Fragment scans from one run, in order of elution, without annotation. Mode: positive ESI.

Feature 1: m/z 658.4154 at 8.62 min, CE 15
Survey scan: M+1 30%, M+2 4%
mz: 658.4154
rel. int.: 100

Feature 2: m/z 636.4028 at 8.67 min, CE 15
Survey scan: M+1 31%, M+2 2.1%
mz: 636.7261 636.4434 636.4033 635.4333
rel. int.: 6 1 100 1

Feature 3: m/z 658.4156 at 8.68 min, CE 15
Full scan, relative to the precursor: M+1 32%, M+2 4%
mz: 658.4156 636.7300
rel. int.: 100 1

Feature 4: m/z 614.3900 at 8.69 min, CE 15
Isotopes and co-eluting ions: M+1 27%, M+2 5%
mz: 614.6229 614.3900
rel. int.: 1 100

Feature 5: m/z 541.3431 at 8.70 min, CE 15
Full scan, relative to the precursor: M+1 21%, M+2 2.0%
mz: 541.3425 505.5511 484.2522 483.2418 345.1891 184.0754 133.0872 104.1074
rel. int.: 100 1 1 2 1 2 1 1

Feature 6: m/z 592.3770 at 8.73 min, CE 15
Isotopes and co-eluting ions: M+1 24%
mz: 592.3769 573.3477
rel. int.: 100 1

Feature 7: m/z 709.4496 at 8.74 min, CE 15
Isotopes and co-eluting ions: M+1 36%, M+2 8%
mz: 709.7769 709.4500 709.4120
rel. int.: 1 100 1

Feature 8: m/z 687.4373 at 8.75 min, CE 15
mz: 687.4372 686.4295 686.4166 686.0988
rel. int.: 100 1 1 1

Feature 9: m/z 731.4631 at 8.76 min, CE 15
mz: 731.9199 731.7767 731.4632 730.9563 730.4586 730.1075
rel. int.: 1 1 100 2 1 1

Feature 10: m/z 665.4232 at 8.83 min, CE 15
mz: 665.6577 665.4227
rel. int.: 1 100

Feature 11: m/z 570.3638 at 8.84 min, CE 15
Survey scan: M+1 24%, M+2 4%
mz: 570.3635 510.2665
rel. int.: 100 1

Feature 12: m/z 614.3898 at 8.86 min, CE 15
mz: 614.3896 612.6832 602.0476 601.0907 594.5983 594.0387 593.6983 593.3778 593.3665 593.0408 593.0305 592.7140 592.7022 588.3642 519.9792 505.2945 498.1516 488.4443 431.2593 350.2216 133.0858 89.0612
rel. int.: 100 1 1 1 1 1 1 1 3 2 5 1 4 1 1 1 1 1 1 1 1 1

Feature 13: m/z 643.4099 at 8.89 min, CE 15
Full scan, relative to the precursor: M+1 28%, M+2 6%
mz: 643.4105 642.4055 642.0715
rel. int.: 100 1 1

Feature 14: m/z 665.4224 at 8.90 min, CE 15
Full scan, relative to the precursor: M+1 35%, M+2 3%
mz: 665.7637 665.7531 665.4648 665.4234
rel. int.: 1 2 1 100

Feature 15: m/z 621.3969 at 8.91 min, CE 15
mz: 621.3975
rel. int.: 100

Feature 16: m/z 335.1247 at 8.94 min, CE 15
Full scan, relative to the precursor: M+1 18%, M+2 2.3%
mz: 335.1291 313.8902 297.9568 296.7170 266.0970 242.0228 236.2581 231.2220 231.1660 227.8144 206.1721 200.0009 191.0461 160.1277 157.1834 131.8423 113.1168 91.0542 91.0317 77.0244 69.9069 56.9282
rel. int.: 100 8 8 8 7 9 8 11 10 19 9 8 7 8 7 7 7 17 11 8 7 8

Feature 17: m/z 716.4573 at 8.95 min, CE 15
mz: 716.4573 715.1202
rel. int.: 100 1

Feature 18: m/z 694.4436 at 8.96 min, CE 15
mz: 694.7716 694.7572 694.4438 694.0977 693.4369
rel. int.: 1 1 100 1 1

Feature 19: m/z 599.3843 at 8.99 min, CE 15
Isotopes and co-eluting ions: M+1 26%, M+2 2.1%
mz: 599.3843 597.7111
rel. int.: 100 1

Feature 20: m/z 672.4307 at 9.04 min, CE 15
mz: 672.7454 672.4316 672.0054 671.9252 671.4179
rel. int.: 1 100 1 1 1

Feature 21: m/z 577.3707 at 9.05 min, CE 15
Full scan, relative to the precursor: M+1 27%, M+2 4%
mz: 577.3721 555.1517 301.1378
rel. int.: 100 1 1

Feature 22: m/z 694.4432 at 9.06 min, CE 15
mz: 694.4445 684.4282 89.0593
rel. int.: 100 1 1

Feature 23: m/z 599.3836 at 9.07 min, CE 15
mz: 599.3840 597.7101 596.4916 590.8616 588.5216 581.3448 580.8596 572.3557 512.2823 425.0084 89.0592
rel. int.: 100 2 1 1 1 1 1 1 1 1 1

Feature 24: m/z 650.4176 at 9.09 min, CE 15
mz: 650.7452 650.7318 650.4180 650.0645 649.4059
rel. int.: 1 1 100 2 1

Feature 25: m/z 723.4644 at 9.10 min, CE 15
mz: 723.7819 723.5193 723.4647 722.9560 722.6427
rel. int.: 1 1 100 1 1

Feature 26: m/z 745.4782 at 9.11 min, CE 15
mz: 745.4786 89.0605
rel. int.: 100 1

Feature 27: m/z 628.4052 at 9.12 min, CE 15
mz: 628.4051 89.0601
rel. int.: 100 1

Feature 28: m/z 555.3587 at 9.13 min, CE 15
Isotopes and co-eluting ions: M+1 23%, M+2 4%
mz: 555.3589 553.6788 549.9101 530.4181 154.0466
rel. int.: 100 2 1 1 1

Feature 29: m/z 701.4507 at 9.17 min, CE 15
mz: 701.4512 184.0720 89.0598
rel. int.: 100 1 1

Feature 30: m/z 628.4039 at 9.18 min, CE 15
mz: 628.4048 89.0600
rel. int.: 100 1

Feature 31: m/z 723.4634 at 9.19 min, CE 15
mz: 723.4647 721.8503 706.4764 706.1777 683.9228 641.3505 248.2078 89.0599
rel. int.: 100 1 1 1 1 1 1 2

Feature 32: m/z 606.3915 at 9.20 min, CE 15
mz: 606.3910 587.3666
rel. int.: 100 1

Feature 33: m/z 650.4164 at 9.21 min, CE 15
mz: 650.4173 647.2986 639.6027 639.3900 614.5510 593.3631 591.3729 569.3555 568.7426 563.3411 559.3257 556.3666 520.3143 517.4249 505.2986 500.3863 493.2982 375.3232 359.2054 184.0736 133.0856 89.0595
rel. int.: 100 1 2 2 1 1 1 1 1 2 1 1 1 1 1 1 1 1 1 4 2 2

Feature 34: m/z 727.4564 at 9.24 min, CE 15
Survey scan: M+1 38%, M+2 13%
mz: 727.4570 642.3495 641.3455
rel. int.: 100 1 2

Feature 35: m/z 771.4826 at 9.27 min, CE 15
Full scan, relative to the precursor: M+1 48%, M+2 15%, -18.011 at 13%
mz: 771.4820 769.4570 761.6408 758.8010 757.8724 756.8757 756.6023 754.4763 753.8932 752.5872 750.2746 748.4606 747.6727 735.7717 702.1853 695.4358 691.4355 658.1951 403.0611 373.2235 184.0736 89.0584
rel. int.: 100 1 1 1 1 1 1 1 1 1 1 1 1 1 1 1 1 1 1 1 2 1

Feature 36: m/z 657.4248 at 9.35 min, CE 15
mz: 657.4254 655.7499 655.2697 649.5396 649.3989 649.2504 648.5919 643.6539 641.5275 639.8958 636.0617 632.8069 630.9889 628.1857 626.7244 626.6619 592.5358 585.3878 560.5336 531.0750 525.0695 89.0604
rel. int.: 100 1 1 1 1 1 1 1 1 1 1 1 1 1 1 1 1 1 1 1 1 1

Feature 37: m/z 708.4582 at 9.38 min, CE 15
mz: 708.4595 706.8363 699.5764 698.0377 692.4130 690.9277 689.4081 688.7333 686.8414 674.6137 669.4125 662.6956 662.3985 657.1543 656.7377 652.2573 594.1398 563.3375 515.3120 461.2851 133.0865 89.0595
rel. int.: 100 1 1 1 1 1 1 1 1 1 1 1 1 1 1 1 1 1 1 1 1 1

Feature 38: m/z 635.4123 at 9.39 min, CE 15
mz: 635.4122 627.2257 626.7137 626.6625 624.3791 624.2468 622.1810 621.9874 621.8865 614.8628 614.7020 612.2111 593.3585 552.7847 537.4844 529.6426 525.6370 519.9769 506.3147 184.0732 133.0867 89.0602
rel. int.: 100 1 1 1 1 1 1 1 1 1 1 1 1 1 1 1 1 1 1 1 2 2

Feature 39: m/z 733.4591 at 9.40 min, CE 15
mz: 733.4697 733.4524 731.9538 725.6837 722.7775 721.8550 717.4444 716.4337 709.4159 695.0967 687.0031 669.2342 662.8889 631.3867 563.3494 543.0740 500.2998 486.5398 184.0758 89.0598
rel. int.: 32 100 13 7 7 12 7 6 8 6 7 7 6 7 7 6 9 6 10 14

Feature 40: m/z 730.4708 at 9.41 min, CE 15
mz: 730.4719 725.0621 723.8378 718.9816 714.4532 712.9366 711.5234 710.1007 708.4360 707.9376 703.9995 702.4121 699.1768 695.4171 672.0362 650.5278 625.8588 621.3722 359.2036 184.0709 103.0755 89.0597
rel. int.: 100 1 1 1 1 1 2 1 2 1 1 1 1 2 1 2 1 1 2 2 1 4

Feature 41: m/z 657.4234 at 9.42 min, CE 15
mz: 657.4253 655.7498 651.3770 649.9176 649.2220 647.5289 647.4894 645.4039 640.1534 636.9639 630.7972 611.3702 607.0471 579.0927 557.1863 538.3226 505.2969 489.6794 435.2519 133.0848 101.0589 89.0594
rel. int.: 100 6 3 4 3 3 3 3 5 5 6 4 3 3 4 6 5 3 3 4 3 9

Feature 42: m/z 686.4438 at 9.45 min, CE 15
mz: 686.4471 679.3976 678.9902 677.7137 676.0755 674.4146 670.6203 669.1666 666.7744 664.4105 656.0687 654.9454 654.8801 651.4148 649.8297 637.3949 635.3917 608.3661 403.2221 89.0600
rel. int.: 100 1 1 1 1 1 1 1 1 1 1 1 1 1 1 1 1 1 1 2

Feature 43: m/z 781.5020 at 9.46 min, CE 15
mz: 781.5066 768.4875 768.4732 768.1380 764.4773 762.4644 753.7967 747.6669 747.4664 745.1579 739.9537 728.1878 727.4496 727.4391 724.7751 599.4961 593.3542 535.3098 186.1213 184.0728 133.0855 89.0596
rel. int.: 100 1 1 2 2 2 1 2 2 2 2 2 2 2 2 1 2 1 2 3 2 5

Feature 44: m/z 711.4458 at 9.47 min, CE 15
mz: 711.4508 711.4362 709.8414 709.6495 701.4157 700.5994 700.4159 700.1138 698.4321 695.1418 694.6833 690.0939 688.9929 683.5928 680.4269 677.6188 667.3926 653.9777 581.3401 417.2390 133.0870 89.0602
rel. int.: 55 100 11 13 12 14 11 18 23 18 14 10 12 11 12 11 12 12 15 10 15 30

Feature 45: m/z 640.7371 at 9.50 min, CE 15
mz: 640.7382 634.9732 634.8055 632.0555 620.1631 608.0876 607.3706 602.3582 602.3390 595.2186 587.9639 579.0101 519.9810 365.2218 359.2056 311.2952 311.2879 284.2654 283.2628 255.2328 133.0864 89.0591
rel. int.: 55 3 3 5 4 4 3 5 5 4 4 7 4 4 3 10 4 23 100 18 5 7

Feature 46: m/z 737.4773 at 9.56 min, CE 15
mz: 737.4794 728.8840 724.4354 724.0556 721.4485 720.1963 716.2999 714.7691 709.8420 709.4340 706.7149 688.7617 675.9053 608.3683 461.2761 417.2470 133.0858 89.0595
rel. int.: 100 2 2 2 2 2 3 2 3 2 2 2 2 2 2 2 3 2

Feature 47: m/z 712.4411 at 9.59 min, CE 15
mz: 712.4365 703.5701 701.0412 700.8278 698.2436 697.4109 695.4184 691.4274 686.9944 683.1752 680.8236 680.4180 655.3984 631.4011 622.8960 591.3662 479.5325 359.2020 103.0748 89.0595 87.0439
rel. int.: 100 4 5 5 4 5 4 4 7 5 4 6 5 4 4 4 4 6 6 12 4

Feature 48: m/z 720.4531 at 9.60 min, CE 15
mz: 720.4459 718.8538 712.1364 709.4343 705.4471 699.0358 698.7843 697.4265 692.9318 691.8225 690.9307 681.4053 558.5494 184.0738 133.0846 89.0593
rel. int.: 100 7 6 7 6 5 7 6 5 6 7 6 5 8 9 10

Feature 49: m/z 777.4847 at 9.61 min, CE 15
mz: 777.4793 775.4763 772.5748 771.4883 768.9604 766.1410 765.4783 761.4650 750.9642 750.6804 749.2851 748.7925 747.2635 738.9601 738.7065 731.9494 665.4078 637.5523 633.2800 439.7771 89.0595
rel. int.: 100 6 5 6 5 5 6 5 5 5 5 5 5 10 5 5 6 8 6 6 11

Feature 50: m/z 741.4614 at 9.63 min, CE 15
mz: 741.4579 736.7684 733.5892 732.4432 731.7854 731.4587 730.4494 730.0506 727.4371 726.9027 726.2841 720.4354 714.9409 709.8585 709.8357 709.4492 603.5272 420.6593 389.2131 387.2350 133.0863 89.0595
rel. int.: 100 4 4 4 6 5 5 4 4 4 5 4 4 5 4 4 4 4 5 5 5 4

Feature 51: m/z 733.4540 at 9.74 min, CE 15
mz: 733.4489 731.7833 731.7135 731.4601 725.1017 724.7736 724.4585 724.2738 724.1150 704.9306 676.9185 675.5846 184.0742 133.0853 103.0764 89.0597
rel. int.: 100 7 8 6 7 6 6 6 9 8 6 7 10 8 7 10

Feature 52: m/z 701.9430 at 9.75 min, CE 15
mz: 701.9474 700.4223 693.0752 678.7449 678.2829 678.0915 671.4124 671.0812 668.6172 666.3983 665.4183 663.4066 652.4037 652.0721 607.3714 515.3023 435.9357 184.0737 177.1123 89.0590 86.0971 59.0499
rel. int.: 81 41 30 34 35 33 29 33 36 43 36 41 45 41 34 54 32 100 41 88 43 29

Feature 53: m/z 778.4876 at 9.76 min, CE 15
mz: 778.4855 769.4886 768.6262 768.4718 765.4725 758.6387 755.8958 754.1339 750.6768 745.4688 744.6709 744.4705 742.0678 741.8638 728.4583 713.5541 713.4387 712.4539 89.0601
rel. int.: 100 7 8 7 6 8 6 8 6 6 7 13 7 5 7 7 6 5 7

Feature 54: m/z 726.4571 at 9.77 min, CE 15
mz: 726.4589 724.8421 724.4557 718.4489 717.6074 717.1080 715.8347 715.6563 715.0499 708.9587 707.0590 700.1033 699.7691 698.0959 695.2303 685.0964 673.5785 544.1349 534.3267 496.3048 133.0852
rel. int.: 100 55 27 22 27 53 25 25 31 24 22 34 24 29 28 22 26 22 24 27 35

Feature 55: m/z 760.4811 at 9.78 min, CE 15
mz: 760.4728 745.4651 735.8622 734.7318 734.5958 734.1212 729.7839 729.4470 724.4452 702.4276 665.4236 637.6105 577.3525 475.4946 184.0732 89.0594
rel. int.: 100 12 11 8 9 16 9 12 9 10 9 9 9 9 58 20

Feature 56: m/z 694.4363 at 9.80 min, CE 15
mz: 694.4448 689.8582 685.4202 683.4142 680.4419 672.4079 672.2706 672.1305 669.5899 668.2417 659.6127 657.0052 647.3901 637.3937 637.0959 618.9667 615.5925 548.8262 519.3079 387.2381 133.0871 89.0600
rel. int.: 100 18 18 18 14 17 19 13 13 19 14 18 16 15 15 15 14 13 14 17 14 20

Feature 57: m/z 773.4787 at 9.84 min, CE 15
mz: 773.4823 771.9713 771.7282 763.7245 762.4590 762.2635 761.4818 756.9843 751.2994 749.4728 747.4601 746.2911 741.6624 734.0638 431.2654 418.2554 184.0728 89.0598
rel. int.: 100 5 5 5 17 7 7 6 7 5 6 9 7 5 5 5 6 8

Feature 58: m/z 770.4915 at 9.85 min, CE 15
mz: 770.4836 768.9757 761.1465 759.4733 758.6437 756.4641 756.2784 755.0468 744.6652 744.4703 744.4379 744.2870 740.2298 736.0669 734.1259 731.2172 724.0563 712.6045 590.8820 546.0793 133.0848 89.0590
rel. int.: 100 19 19 17 24 38 17 18 18 25 20 23 36 23 17 17 20 30 24 18 18 20

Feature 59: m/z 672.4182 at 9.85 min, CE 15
mz: 672.4160 665.4069 663.5535 663.4125 663.0819 655.0852 651.4094 650.9163 650.4193 648.5845 648.0050 644.0381 639.3906 638.9928 636.3930 629.8958 619.7990 607.3673 435.7681 199.0927 133.0857 89.0596
rel. int.: 100 22 11 31 12 14 13 15 12 12 13 11 15 24 10 10 12 10 14 10 11 13

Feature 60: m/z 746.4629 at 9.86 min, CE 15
mz: 746.4667 744.8635 744.4621 740.0435 738.9617 736.3350 735.8525 735.6694 734.4634 733.0504 729.4448 719.2802 715.4354 694.7640 676.4211 649.1933 622.3801 605.0358 533.3293 367.9771 184.0727 89.0601
rel. int.: 100 16 15 10 9 9 10 9 10 8 14 10 10 8 10 9 10 10 9 10 8 12

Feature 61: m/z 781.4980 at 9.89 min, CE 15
mz: 781.5001 770.0356 768.4755 768.2628 764.4645 753.9614 751.0656 745.2104 745.0745 738.4741 735.2105 728.1924 723.4885 720.9523 708.4587 690.4253 600.3894 359.2021 302.1859 279.1256 184.0731 133.0870
rel. int.: 66 9 19 18 9 11 13 10 10 12 11 10 18 12 13 10 10 9 10 9 100 10

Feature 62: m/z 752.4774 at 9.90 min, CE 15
mz: 752.4738 750.9575 743.7998 738.8391 735.4603 729.4419 724.4454 724.2599 720.3073 718.8293 718.2416 718.0330 717.5352 716.9416 697.4356 679.4085 637.3828 564.3290 533.3235 432.2598 133.0867 89.0605
rel. int.: 100 31 28 21 24 21 28 46 22 23 33 44 28 22 23 26 21 24 22 23 44 27

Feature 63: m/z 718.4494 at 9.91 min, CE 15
mz: 718.4480 710.4394 710.1081 706.8314 706.6350 706.4512 705.4331 702.4215 697.4296 694.9308 690.4345 689.6243 689.4161 688.4525 685.8282 683.4261 665.4232 661.6913 577.9553 133.0848 89.0602
rel. int.: 100 7 6 5 6 9 6 6 6 8 6 5 5 6 5 5 7 5 5 6 12

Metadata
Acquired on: Waters SYNAPT G2-S
